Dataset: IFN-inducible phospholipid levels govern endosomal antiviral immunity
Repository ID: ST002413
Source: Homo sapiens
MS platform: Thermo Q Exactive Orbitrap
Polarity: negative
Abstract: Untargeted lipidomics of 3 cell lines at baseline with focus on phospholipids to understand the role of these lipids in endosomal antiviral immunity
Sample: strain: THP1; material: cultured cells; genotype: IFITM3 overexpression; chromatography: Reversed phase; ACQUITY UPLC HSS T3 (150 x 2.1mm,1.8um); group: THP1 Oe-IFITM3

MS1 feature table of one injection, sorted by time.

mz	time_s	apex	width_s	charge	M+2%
241.1202	580	5.6e3	16	-	-
859.5371	580	5.3e3	3	-	-
646.2962	580	5.1e3	13	-	-
204.1145	580	4.6e3	8	-	-
472.2424	581	2.0e4	174	-	-
166.0870	581	9.2e3	43	-	-
169.0980	581	6.2e3	17	-	-
153.0665	581	5.9e3	17	-	-
201.1134	581	5.4e3	32	-	-
269.1770	581	5.2e3	8	-	-
197.0933	581	5.1e3	32	-	-
165.0667	581	4.6e3	5	-	-
183.0775	581	4.6e3	6	-	-
899.5338	582	5.0e4	11	-	-
599.2526	582	1.3e4	52	-	-
507.3807	582	8.3e3	12	-	-
684.3184	582	6.7e3	17	-	-
522.3253	582	6.6e3	18	-	-
1205.9630	582	5.5e3	13	-	-
180.8594	582	4.9e3	4	-	-
289.9467	582	4.7e3	15	-	-
915.5279	583	6.5e3	6	-	-
235.1346	583	5.5e3	11	-	-
285.2084	584	6.0e3	19	-	-
279.1646	584	5.8e3	10	-	-
284.9918	584	5.0e3	16	-	-
927.5641	584	7.7e3	9	-	-
243.1609	584	6.8e3	14	-	-
385.1728	584	5.8e3	23	-	-
702.6004	584	4.3e3	3	-	-
919.5579	585	8.3e3	7	-	-
419.2412	585	7.2e3	35	-	-
311.1365	585	5.3e3	6	-	-
223.1345	585	5.3e3	4	-	-
351.2533	586	1.6e4	6	-	-
369.1751	586	1.1e4	3	-	-
466.2620	586	1.0e4	6	-	-
601.5261	586	1.0e4	4	-	-
201.9410	586	5.7e3	36	-	-
213.1136	586	4.6e3	4	-	-
182.9885	586	4.3e3	8	-	-
878.5521	586	9.6e3	8	-	-
651.3025	586	6.8e3	12	-	-
342.2005	586	6.0e3	16	-	-
189.8614	586	5.7e3	20	-	-
1105.9693	586	5.4e3	5	-	-
237.1503	586	5.0e3	17	-	-
417.1821	586	4.6e3	13	-	-
643.3219	586	4.5e3	6	-	-
551.3404	587	1.9e4	12	-	-
493.3661	587	9.6e3	6	-	-
538.3267	587	8.9e3	6	-	-
216.0135	587	4.6e3	9	-	-
917.5436	588	1.6e4	6	1	-
255.2230	588	7.6e3	15	-	-
338.2411	588	5.5e3	6	-	-
708.5303	588	4.7e3	9	-	-
238.9489	588	4.6e3	12	-	-
580.2141	589	9.1e3	72	-	-
522.3253	589	5.8e3	8	-	-
256.9601	589	5.3e3	9	-	-
355.1133	589	4.9e3	12	-	-
211.0636	589	4.6e3	7	-	-
448.1391	589	4.5e3	6	-	-
513.3817	590	7.4e3	6	-	-
923.5098	590	7.1e3	5	-	-
181.0981	591	4.5e3	8	-	-
324.2254	591	4.3e3	24	-	-
475.3282	592	4.1e4	11	1	-
492.3206	592	3.2e4	8	1	-
490.2984	592	8.9e3	6	-	-
248.5826	592	6.4e3	4	-	-
299.1604	592	6.2e3	15	-	-
596.1358	592	6.1e3	23	-	-
269.1519	592	5.9e3	13	-	-
820.6104	592	5.2e3	11	-	-
169.0979	592	5.0e3	15	-	-
1380.9993	592	5.0e3	8	-	-
554.3147	593	5.1e4	12	1	-
537.3246	593	3.6e4	7	-	-
489.3456	593	2.8e4	7	-	-
575.3520	593	1.6e4	12	-	-
465.3059	593	9.2e3	26	-	-
437.2904	593	8.7e3	3	-	-
552.3436	593	7.7e3	11	-	-
507.3835	593	7.5e3	7	-	-
451.3085	593	7.3e3	5	-	-
255.1361	593	6.8e3	6	-	-
215.1293	593	6.2e3	31	-	-
196.0253	593	5.6e3	10	-	-
492.1671	593	5.0e3	19	-	-
353.2018	593	5.0e3	7	-	-
163.0873	593	5.0e3	20	-	-
174.8287	594	1.1e4	30	-	-
421.3009	594	6.5e3	63	-	-
608.3686	594	4.8e3	10	-	-
213.1136	594	4.5e3	4	-	-
479.3763	595	3.5e4	7	1	-
705.5560	595	8.5e3	36	-	-
201.1134	595	5.6e3	25	-	-
425.1117	595	4.9e3	5	-	-
363.2537	595	4.8e3	12	-	-
524.0953	595	4.3e3	13	-	-
983.5513	595	7.7e3	8	-	-
767.4900	595	7.1e3	15	-	-
220.9553	595	5.5e3	14	-	-
538.3194	596	5.1e4	5	1	-
900.5365	596	2.7e4	5	-	-
559.3567	596	2.4e4	8	1	-
535.3452	596	1.9e4	9	-	-
635.3078	596	1.3e4	5	-	-
158.9777	596	7.9e3	8	-	-
422.0815	596	6.5e3	46	-	-
222.9522	596	5.9e3	28	-	-
160.9792	596	5.0e3	7	-	-
295.2655	597	6.2e4	9	1	-
521.3296	597	3.4e4	6	1	-
437.1095	597	8.0e3	26	-	-
193.9268	597	6.8e3	20	-	-
381.3392	597	6.8e3	6	-	-
805.5835	597	6.3e3	12	-	-
211.1091	597	5.3e3	25	-	-
350.0416	597	5.2e3	16	-	-
251.2026	597	5.1e3	7	-	-
493.3660	599	1.4e4	7	-	-
542.3723	599	8.5e3	7	-	-
197.0933	599	6.0e3	11	-	-
157.9005	599	5.6e3	14	-	-
268.2375	599	5.3e3	11	-	-
643.3220	599	4.6e3	5	-	-
198.9419	599	7.2e3	32	-	-
563.2240	599	5.8e3	15	-	-
637.3277	599	5.6e3	6	-	-
257.2133	599	5.3e3	9	-	-
929.5774	600	8.4e3	6	-	-
571.3852	600	7.1e3	13	-	-
1165.9931	600	6.9e3	30	-	-
151.0396	600	6.8e3	68	-	-
651.3432	600	6.7e3	12	-	-
927.5665	601	2.0e4	18	-	-
161.9365	601	6.5e3	14	-	-
879.5062	601	6.4e3	10	-	-
369.3389	601	6.2e3	9	-	-
289.9468	601	5.1e3	10	-	-
223.0289	602	5.6e3	7	-	-
176.8951	602	4.5e3	11	-	-
333.2816	603	3.5e4	5	-	-
655.4247	603	3.1e4	4	-	-
917.5444	603	1.3e4	7	-	-
313.9325	603	7.0e3	66	-	-
211.9196	603	6.7e3	42	-	-
158.8927	603	5.1e3	7	-	-
213.1135	603	4.7e3	10	-	-
403.3082	604	6.3e4	5	-	-
527.3975	604	2.3e4	5	-	-
178.8803	604	1.4e4	175	-	-
653.4665	604	8.2e3	6	-	-
1205.9644	604	8.0e3	28	-	-
202.9399	604	7.4e3	52	-	-
684.3194	604	6.7e3	13	-	-
385.1731	604	6.3e3	15	-	-
786.5319	604	4.6e3	7	-	-
697.4928	606	2.0e4	5	-	-
257.9258	606	8.3e3	41	-	-
415.3236	607	7.9e4	4	1	60
875.5339	607	3.4e4	6	1	-
691.5403	607	6.7e3	32	-	-
453.3062	607	6.6e3	52	-	-
816.5434	607	6.3e3	6	-	-
229.1815	607	6.0e3	40	-	-
679.4062	607	9.2e3	21	-	-
983.5524	607	8.8e3	6	-	-
209.0046	607	8.4e3	116	-	-
176.9702	607	7.9e3	45	-	-
169.0979	607	5.5e3	5	-	-
215.1293	607	5.1e3	9	-	-
820.6456	607	4.7e3	11	-	-
902.5528	608	6.9e4	10	-	-
383.3547	608	1.7e4	6	-	-
535.3879	608	8.0e3	43	-	-
229.1452	608	4.7e3	14	-	-
877.5489	609	5.3e4	5	-	-
270.9760	609	7.7e3	56	-	-
190.0986	609	7.4e3	12	-	-
256.9601	609	5.8e3	9	-	-
269.1519	609	5.7e3	11	-	-
240.9256	609	5.6e3	12	-	-
519.3504	610	3.3e4	6	-	-
205.9622	610	1.5e4	32	-	-
743.4906	610	1.5e4	6	-	-
928.5681	610	1.2e4	20	-	-
344.9806	610	8.2e3	38	-	-
494.2139	610	8.1e3	37	-	-
586.4041	610	7.9e3	10	-	-
420.3248	610	6.3e3	35	-	-
201.9410	610	6.1e3	23	-	-
478.3924	610	6.0e3	4	-	-
238.9489	610	5.6e3	12	-	-
873.7105	610	5.3e3	5	-	-
311.1886	610	4.8e3	11	-	-
